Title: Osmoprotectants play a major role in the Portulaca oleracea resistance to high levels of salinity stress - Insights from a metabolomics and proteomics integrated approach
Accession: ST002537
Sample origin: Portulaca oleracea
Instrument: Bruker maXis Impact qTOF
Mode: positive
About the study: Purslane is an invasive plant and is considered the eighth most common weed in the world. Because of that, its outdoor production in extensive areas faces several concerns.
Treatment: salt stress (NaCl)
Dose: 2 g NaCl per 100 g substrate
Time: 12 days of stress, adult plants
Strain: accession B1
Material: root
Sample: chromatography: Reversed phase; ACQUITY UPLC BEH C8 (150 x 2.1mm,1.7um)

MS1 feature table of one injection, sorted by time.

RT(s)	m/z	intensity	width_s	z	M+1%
1004	306.895	8.4e2	5	-	-
1005	926.161	8.5e2	10	-	-
1006	433.331	8.6e2	13	-	-
1006	845.691	7.3e2	4	-	-
1006	693.495	7.0e2	7	-	-
1006	811.757	1.4e3	22	-	-
1006	867.619	8.3e2	7	-	-
1006	526.431	7.7e2	3	-	-
1006	479.240	7.2e2	3	-	-
1007	984.897	1.0e3	11	1	70
1007	587.358	1.3e3	83	-	-
1007	711.685	1.1e3	13	-	-
1007	470.332	9.3e2	5	-	-
1007	353.267	7.7e2	5	-	-
1008	751.536	1.0e3	16	-	-
1008	874.967	8.2e2	15	-	-
1009	838.599	9.7e2	6	-	-
1009	383.368	9.7e2	11	-	-
1009	308.193	8.0e2	6	-	-
1010	831.683	1.3e3	29	-	-
1010	1012.724	8.6e2	17	2	81
1010	739.538	9.9e2	8	-	-
1010	809.738	8.6e2	7	-	-
1010	316.869	7.6e2	5	-	-
1010	623.028	7.3e2	7	-	-
1011	722.515	9.5e2	75	-	-
1011	877.795	8.9e2	10	-	-
1011	306.896	8.0e2	3	-	-
1011	720.524	8.5e2	5	-	-
1011	945.732	7.5e2	7	-	-
1012	781.058	8.4e2	25	-	-
1012	752.038	7.9e2	15	-	-
1012	759.220	1.4e3	20	-	-
1012	820.738	7.2e2	3	-	-
1013	898.723	9.4e2	10	-	-
1013	844.688	8.4e2	6	-	-
1013	491.837	7.6e2	10	-	-
1013	361.028	1.4e3	47	-	-
1013	925.807	1.2e3	14	-	-
1013	720.190	9.5e2	11	-	-
